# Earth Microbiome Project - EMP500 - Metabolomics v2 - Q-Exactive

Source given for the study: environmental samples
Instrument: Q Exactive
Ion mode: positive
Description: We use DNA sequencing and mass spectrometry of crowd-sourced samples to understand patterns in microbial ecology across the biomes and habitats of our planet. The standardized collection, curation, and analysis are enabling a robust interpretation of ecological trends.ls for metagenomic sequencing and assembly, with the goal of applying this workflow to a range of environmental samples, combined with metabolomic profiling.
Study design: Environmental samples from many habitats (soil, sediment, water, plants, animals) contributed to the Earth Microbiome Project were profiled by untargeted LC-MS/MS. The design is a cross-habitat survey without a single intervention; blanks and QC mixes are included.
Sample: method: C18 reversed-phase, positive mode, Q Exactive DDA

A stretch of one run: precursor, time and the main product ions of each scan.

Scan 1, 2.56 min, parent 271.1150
productMz 100.9970; int 0.03
productMz 131.0490; int 0.14
productMz 167.0333; int 0.18
productMz 207.1256; int 0.04
productMz 271.1175; int 1.00

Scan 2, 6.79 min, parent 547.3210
productMz 89.0598; int 0.17
productMz 103.0743; int 0.05
productMz 133.0858; int 0.10
productMz 134.0890; int 0.05
productMz 253.7571; int 0.07
productMz 284.3100; int 0.05
productMz 314.8107; int 0.05
productMz 365.1469; int 0.07
productMz 499.1335; int 0.07
productMz 527.5468; int 0.06
productMz 547.3234; int 1.00

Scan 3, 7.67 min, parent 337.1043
productMz 59.0023; int 0.04
productMz 64.9777; int 1.00
productMz 200.9516; int 0.14
productMz 337.1048; int 0.49

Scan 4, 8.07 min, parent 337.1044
productMz 62.9401; int 0.03
productMz 64.9777; int 1.00
productMz 101.1193; int 0.03
productMz 200.9520; int 0.14
productMz 337.1038; int 0.42

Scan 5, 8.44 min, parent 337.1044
productMz 51.3621; int 0.03
productMz 58.3187; int 0.04
productMz 64.9777; int 1.00
productMz 200.9527; int 0.21
productMz 337.1034; int 0.38

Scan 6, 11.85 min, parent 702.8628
productMz 57.9609; int 0.01
productMz 67.0390; int 0.01
productMz 83.0721; int 0.01
productMz 90.9766; int 0.49
productMz 128.1344; int 0.01
productMz 158.9639; int 0.52
productMz 226.9515; int 1.00
productMz 293.9955; int 0.01
productMz 294.9387; int 0.05
productMz 362.9254; int 0.12
productMz 379.8683; int 0.01
productMz 430.9130; int 0.03
productMz 532.4190; int 0.01
productMz 619.6796; int 0.02

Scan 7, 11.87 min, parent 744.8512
productMz 57.9202; int 0.03
productMz 64.9777; int 0.52
productMz 90.9764; int 0.04
productMz 99.1336; int 0.03
productMz 104.8568; int 0.03
productMz 135.9080; int 0.03
productMz 158.9643; int 0.03
productMz 200.9520; int 1.00
productMz 226.9513; int 0.04
productMz 336.9276; int 0.23
productMz 404.9164; int 0.04
productMz 413.6868; int 0.03
productMz 563.9274; int 0.03

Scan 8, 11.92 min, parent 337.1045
productMz 64.9777; int 1.00
productMz 90.9767; int 0.03
productMz 200.9520; int 0.11
productMz 307.1852; int 0.02
productMz 320.9513; int 0.02
productMz 337.1044; int 0.22

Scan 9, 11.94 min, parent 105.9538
productMz 60.9868; int 0.06
productMz 64.9276; int 0.55
productMz 78.9972; int 0.15
productMz 97.0076; int 1.00
productMz 99.0032; int 0.09
productMz 99.9485; int 0.01
productMz 105.9539; int 0.01

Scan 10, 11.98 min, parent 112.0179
productMz 59.9306; int 0.01
productMz 70.9420; int 1.00
productMz 79.9966; int 0.02
productMz 88.0042; int 0.04
productMz 88.9524; int 0.69
productMz 89.0019; int 0.74
productMz 97.0095; int 0.02
productMz 98.0072; int 0.35
productMz 106.9629; int 0.20
productMz 107.0125; int 0.02

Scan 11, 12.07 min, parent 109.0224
productMz 51.9405; int 0.02
productMz 67.9352; int 1.00
productMz 68.9430; int 0.04
productMz 72.9373; int 0.03
productMz 77.0012; int 0.03
productMz 85.9455; int 0.05
productMz 86.0064; int 0.29
productMz 90.9477; int 0.02
productMz 95.0116; int 0.02
productMz 103.9560; int 0.04

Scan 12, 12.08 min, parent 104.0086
productMz 58.0656; int 0.02
productMz 60.9580; int 0.02
productMz 60.9868; int 0.05
productMz 62.9294; int 0.49
productMz 78.9972; int 0.15
productMz 97.0076; int 1.00
productMz 99.0032; int 0.07

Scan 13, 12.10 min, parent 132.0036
productMz 60.0812; int 0.02
productMz 62.9294; int 0.42
productMz 72.9373; int 1.00
productMz 73.0286; int 0.04
productMz 88.0042; int 0.39
productMz 89.0019; int 0.13
productMz 90.9032; int 0.25
productMz 90.9476; int 0.71
productMz 97.0094; int 0.21
productMz 98.0072; int 0.07
productMz 99.0032; int 0.24
productMz 100.0241; int 0.04
productMz 103.9557; int 0.04
productMz 108.9141; int 0.04
productMz 108.9582; int 0.22
productMz 113.9636; int 0.68
productMz 115.9639; int 0.07
productMz 116.9715; int 0.02
productMz 117.9594; int 0.03
productMz 121.9661; int 0.32
productMz 122.0191; int 0.49
productMz 126.9242; int 0.03
